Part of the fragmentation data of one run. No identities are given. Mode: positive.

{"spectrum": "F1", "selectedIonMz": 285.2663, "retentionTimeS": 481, "MZ": [85.069,89.029,95.057,97.034,98.038,101.037,111.089,131.060,139.093,149.033,155.032,157.113,187.076,225.168,230.861,285.266], "y": [12,9,11,11,10,14,12,10,19,7,10,17,8,11,7,100]}

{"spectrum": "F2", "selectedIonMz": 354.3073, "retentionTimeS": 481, "MZ": [74.994,76.974,80.918,94.988,99.018,99.036,99.089,121.037,124.016,129.052,143.062,147.059,159.098,167.157,211.877,237.097,245.208,283.104,295.270,313.282,314.281,331.295,332.294,337.012,352.180,352.209,352.342,354.309], "y": [18,7,15,6,6,13,5,5,5,17,5,8,6,5,6,6,7,7,23,54,11,100,33,7,7,9,6,74]}

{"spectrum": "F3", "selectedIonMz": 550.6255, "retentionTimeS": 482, "MZ": [89.033,97.035,111.015,156.091,164.051,197.176,209.062,210.213,224.868,242.836,275.152,298.331,299.332,346.787,351.107,351.166,379.165,383.250,425.187,435.345,445.355,453.204,490.213,494.002,547.414,548.444,548.576,550.626], "y": [13,11,12,10,11,13,14,11,10,11,11,10,13,12,10,11,12,10,9,10,10,10,10,11,10,11,10,100]}

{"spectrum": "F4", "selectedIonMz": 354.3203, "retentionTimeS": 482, "MZ": [74.992,76.974,80.918,97.016,97.036,98.020,109.074,113.054,115.054,118.044,125.035,129.046,131.065,151.084,155.107,199.142,225.130,265.105,282.173,313.283,314.281,315.145,330.876,331.293,332.295,333.293,337.195,349.305], "y": [4,5,7,5,4,6,5,12,4,5,5,10,4,4,5,4,5,4,4,19,9,4,4,100,26,8,6,6]}

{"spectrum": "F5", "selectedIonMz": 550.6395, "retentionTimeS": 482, "MZ": [124.059,137.037,141.069,156.978,162.887,193.067,197.059,205.184,237.132,239.109,246.098,282.123,298.336,299.348,311.194,326.151,352.787,379.352,385.203,391.337,417.105,438.073,447.381,458.911,492.749,506.875,534.471,547.261], "y": [50,74,91,55,100,55,57,86,71,55,52,52,66,59,81,52,57,64,86,59,69,78,57,78,55,53,55,79]}

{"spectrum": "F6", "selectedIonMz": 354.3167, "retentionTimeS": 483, "MZ": [76.974,78.991,86.968,99.034,101.015,101.052,113.052,114.052,117.049,131.046,131.064,137.033,161.080,187.134,209.062,211.083,237.102,281.092,288.922,295.148,295.270,313.243,313.280,314.280,331.294,332.294,333.288,354.312], "y": [15,5,6,7,10,6,6,5,5,7,9,4,6,5,5,5,5,5,5,7,16,5,32,15,100,11,7,69]}

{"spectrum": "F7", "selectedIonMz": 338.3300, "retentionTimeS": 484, "MZ": [80.919,83.017,83.057,85.070,97.070,98.075,107.057,111.090,121.074,137.035,137.114,149.107,156.113,163.883,167.126,179.161,212.188,235.224,256.249,257.272,278.122,283.280,295.274,303.290,319.294,321.304,322.310,338.332], "y": [13,4,7,5,7,3,4,10,4,4,4,4,3,3,4,4,7,4,7,5,5,4,4,6,5,17,5,100]}

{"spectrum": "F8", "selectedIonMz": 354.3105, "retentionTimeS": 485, "MZ": [76.975,99.035,111.037,113.016,113.051,114.053,115.029,129.052,131.062,147.062,165.073,181.063,181.142,187.116,205.060,215.162,216.905,239.098,294.133,295.267,296.269,312.267,313.284,314.290,331.294,332.295,333.286,354.312], "y": [10,11,8,5,24,5,5,9,5,10,7,5,5,6,5,8,6,5,5,16,6,5,29,10,100,33,11,56]}

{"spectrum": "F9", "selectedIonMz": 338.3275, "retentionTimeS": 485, "MZ": [80.917,81.038,82.912,85.072,95.053,97.072,100.047,109.076,122.082,125.065,132.102,135.093,149.109,165.136,169.136,177.139,197.061,212.183,213.182,242.841,243.112,244.834,256.249,268.258,300.790,303.290,321.309,338.332], "y": [7,14,9,7,7,13,7,7,7,7,6,16,10,6,7,9,9,7,7,8,7,6,19,9,8,12,12,100]}

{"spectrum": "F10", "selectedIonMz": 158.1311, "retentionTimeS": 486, "MZ": [90.949,102.065,115.936,158.133], "y": [12,17,6,100]}

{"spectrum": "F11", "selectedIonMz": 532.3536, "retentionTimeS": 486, "MZ": [112.027,123.016,125.069,148.995,154.033,163.056,184.865,212.932,229.103,243.076,249.164,256.884,257.057,261.056,267.107,267.197,272.940,288.943,325.143,335.131,377.253,389.249,426.333,505.815,529.159,529.424,530.425,532.359], "y": [13,11,11,12,12,11,13,12,15,13,12,10,14,13,20,12,17,14,10,15,13,12,14,12,15,29,15,100]}

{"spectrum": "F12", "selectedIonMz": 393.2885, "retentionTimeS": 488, "MZ": [80.916,90.947,99.088,137.104,167.092,168.015,221.096,226.046,237.094,241.053,242.831,252.992,269.984,276.972,277.089,290.810,302.861,319.190,323.848,335.050,335.219,337.071,347.209,351.038,375.309,391.246,391.695,393.293], "y": [8,6,7,5,6,6,5,5,5,5,6,5,5,5,6,5,5,6,5,5,6,6,7,6,5,5,7,100]}

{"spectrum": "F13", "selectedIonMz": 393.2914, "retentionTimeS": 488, "MZ": [78.946,80.920,82.915,104.967,106.129,124.993,133.075,149.002,149.076,150.001,151.007,167.012,225.062,253.092,265.089,281.163,300.802,303.114,314.947,320.185,324.142,332.769,335.136,346.220,349.199,349.866,391.218,393.291], "y": [5,5,8,4,4,4,4,33,3,5,5,5,5,3,4,7,6,4,4,5,3,3,5,4,3,4,5,100]}

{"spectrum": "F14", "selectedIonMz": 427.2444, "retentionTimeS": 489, "MZ": [117.951,151.128,164.966,175.045,178.982,180.959,180.976,181.062,181.956,194.982,198.940,199.971,203.022,212.012,212.994,217.124,221.012,234.100,256.805,311.129,351.173,355.011,367.197,391.347,411.268,412.183,425.239,427.247], "y": [6,6,22,6,19,7,6,6,6,13,6,7,6,6,7,6,7,7,6,6,6,7,8,6,6,6,10,100]}

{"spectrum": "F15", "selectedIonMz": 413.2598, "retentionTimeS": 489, "MZ": [80.917,88.007,97.037,111.056,121.019,153.030,159.098,181.063,186.058,195.082,210.037,224.848,237.093,241.995,244.908,249.096,266.134,284.982,288.904,293.124,344.224,353.013,355.106,355.165,373.157,411.179,411.255,413.260], "y": [11,8,9,10,12,10,9,10,12,7,8,9,7,10,14,9,13,16,15,10,15,10,9,12,10,9,10,100]}

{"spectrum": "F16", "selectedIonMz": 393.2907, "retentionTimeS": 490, "MZ": [80.914,82.913,90.948,113.110,121.005,143.044,149.001,150.006,164.061,164.898,167.015,184.872,197.064,223.037,236.081,242.836,261.135,279.150,281.159,312.952,335.163,349.794,352.271,361.215,373.912,391.195,391.245,393.291], "y": [1,1,1,1,1,1,19,2,1,1,6,1,1,1,1,1,1,1,2,1,1,1,1,1,1,2,1,100]}

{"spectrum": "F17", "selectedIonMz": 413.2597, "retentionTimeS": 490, "MZ": [85.042,123.021,137.037,151.122,152.201,159.037,172.999,184.865,189.002,196.929,210.022,214.923,235.150,237.093,255.098,258.045,271.106,299.079,309.162,325.209,333.269,338.165,359.058,394.299,395.366,411.194,413.260], "y": [7,9,8,9,6,8,7,6,7,9,8,6,11,6,9,6,6,5,10,8,6,8,7,7,7,6,100]}

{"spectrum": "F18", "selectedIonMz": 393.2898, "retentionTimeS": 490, "MZ": [80.916,111.093,113.109,123.091,135.089,138.882,149.002,150.001,150.906,159.043,162.885,163.128,167.014,193.073,195.079,224.086,259.087,277.894,278.110,281.164,283.039,288.150,314.741,345.816,353.888,391.240,391.316,393.291], "y": [6,2,5,3,2,2,51,6,2,2,2,2,15,2,2,2,2,2,2,2,2,2,2,2,2,2,4,100]}

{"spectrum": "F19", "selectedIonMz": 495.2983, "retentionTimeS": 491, "MZ": [111.053,123.054,125.070,139.087,157.074,161.077,164.895,183.112,194.968,195.079,219.084,226.858,267.090,275.267,293.110,296.075,305.208,309.269,323.142,324.097,328.049,367.146,384.201,417.317,433.381,493.126,493.226,495.295], "y": [5,6,7,5,5,5,5,6,5,5,5,4,6,7,5,5,7,6,5,4,5,5,7,4,8,5,5,100]}

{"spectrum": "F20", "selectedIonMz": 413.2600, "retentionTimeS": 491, "MZ": [80.917,97.035,124.082,135.092,153.029,158.943,173.016,181.063,188.994,205.026,205.070,249.147,267.110,269.120,270.958,283.059,294.997,301.134,331.047,345.830,348.140,353.107,355.164,357.121,370.843,375.322,411.192,413.261], "y": [25,7,8,5,7,8,8,8,8,8,6,9,6,7,6,6,8,7,8,6,8,9,8,6,8,7,8,100]}

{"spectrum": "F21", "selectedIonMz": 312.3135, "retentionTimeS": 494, "MZ": [79.996,81.040,84.060,95.055,95.992,109.073,111.054,114.066,116.078,118.942,123.094,126.951,135.090,142.075,142.104,170.939,177.141,182.065,185.082,195.153,221.066,228.031,237.094,242.832,253.032,253.091,310.300,312.316], "y": [3,3,3,3,3,4,3,3,3,2,2,3,2,2,3,3,3,3,2,4,3,3,2,3,2,3,12,100]}

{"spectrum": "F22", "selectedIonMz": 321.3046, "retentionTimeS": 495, "MZ": [81.038,83.055,85.034,97.037,97.073,107.062,121.074,135.102,140.053,177.073,184.870,186.876,197.065,203.048,209.095,220.162,222.213,252.831,261.140,263.111,286.088,303.297,304.290,319.217,321.306], "y": [8,16,7,16,7,13,15,16,10,6,10,7,8,6,6,6,6,10,4,5,6,5,6,9,100]}

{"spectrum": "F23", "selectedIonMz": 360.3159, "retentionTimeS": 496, "MZ": [95.061,110.078,137.070,148.085,173.149,181.037,181.059,184.871,190.881,191.013,220.022,226.941,238.220,241.111,257.059,302.182,343.144,356.429,358.000,358.185,358.264,360.317], "y": [7,4,4,2,2,4,3,15,3,4,3,4,2,3,3,3,3,2,2,4,3,100]}

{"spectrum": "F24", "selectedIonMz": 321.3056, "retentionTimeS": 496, "MZ": [81.041,83.020,83.054,84.059,93.041,97.072,109.074,111.090,123.053,123.092,139.091,141.104,165.143,167.964,191.160,204.044,233.215,237.047,247.223,261.086,263.140,275.156,303.288,319.153,319.217,321.306], "y": [9,6,6,8,5,6,20,8,8,11,11,8,6,8,9,7,8,4,6,9,5,6,6,5,5,100]}

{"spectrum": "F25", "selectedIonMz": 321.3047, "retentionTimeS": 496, "MZ": [81.035,83.055,95.055,101.934,111.089,117.938,123.094,135.019,137.109,158.075,176.995,205.065,208.051,209.069,221.210,230.176,237.208,238.095,261.130,264.072,285.038,288.162,303.291,319.132,319.217,319.281,319.786,321.303], "y": [7,17,7,6,7,7,11,7,4,7,8,5,8,7,8,5,5,6,11,7,9,7,18,6,22,7,8,100]}

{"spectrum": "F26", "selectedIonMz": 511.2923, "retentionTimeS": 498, "MZ": [80.916,83.060,90.947,101.030,123.056,176.091,184.874,193.064,206.868,256.810,267.150,284.121,285.796,321.112,327.133,341.786,343.143,360.749,387.193,397.118,424.719,447.118,463.255,468.816,471.028,508.266,509.249,511.291], "y": [9,12,8,7,6,7,6,6,8,11,7,7,7,6,9,9,6,15,7,7,7,7,6,8,7,7,10,100]}

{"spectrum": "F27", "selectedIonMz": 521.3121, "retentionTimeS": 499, "MZ": [80.916,105.040,121.038,121.073,135.056,136.025,159.970,163.129,173.057,233.903,278.779,281.046,295.104,302.790,339.333,381.191,386.856,403.777,415.127,417.285,435.783,468.411,478.322,489.465,493.219,517.440,519.251,521.313], "y": [10,10,8,10,10,15,11,13,9,7,9,8,9,10,8,11,13,8,9,7,8,8,10,8,10,8,12,100]}

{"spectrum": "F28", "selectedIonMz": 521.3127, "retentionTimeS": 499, "MZ": [82.914,109.071,123.013,149.072,152.023,153.028,177.038,214.137,221.217,233.130,241.061,247.079,263.862,268.812,294.151,316.977,342.154,345.222,351.212,351.852,381.904,433.286,435.226,462.316,463.333,484.387,503.089,521.316], "y": [12,10,11,9,9,10,14,9,9,8,10,11,10,10,10,9,10,14,12,8,10,8,10,9,10,11,9,100]}

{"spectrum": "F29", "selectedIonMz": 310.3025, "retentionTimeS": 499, "MZ": [80.919,95.056,109.073,114.065,123.014,123.092,128.086,135.089,137.031,153.060,169.026,177.151,181.029,182.870,182.929,193.062,197.063,212.188,239.083,249.089,251.075,252.870,275.265,292.292,294.965,308.149,308.285,310.298], "y": [31,31,32,27,59,25,31,40,25,31,39,24,24,22,24,40,30,33,58,30,27,25,34,35,27,31,29,100]}

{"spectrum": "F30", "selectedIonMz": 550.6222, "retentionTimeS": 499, "MZ": [135.090,150.975,191.160,197.058,198.950,205.066,237.092,242.828,254.915,261.136,266.095,285.117,288.976,298.336,304.986,349.216,356.055,359.167,385.170,405.184,436.367,491.159,511.242,511.302,517.121,531.457,535.470,550.629], "y": [4,4,4,4,5,4,5,5,4,6,4,4,4,11,4,4,4,5,5,5,5,4,4,7,4,4,4,100]}

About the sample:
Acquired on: maXis
Study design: Evaluation of a fecal sampling kit by LC-MS, comparing swab storage solutions of 95% versus 100% ethanol. Kit components (swabs, solutions) and solvents were run as blanks alongside human fecal swab samples.
Run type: blank
Study: 20200205 FecalKit LCMS Evaluation
Accession: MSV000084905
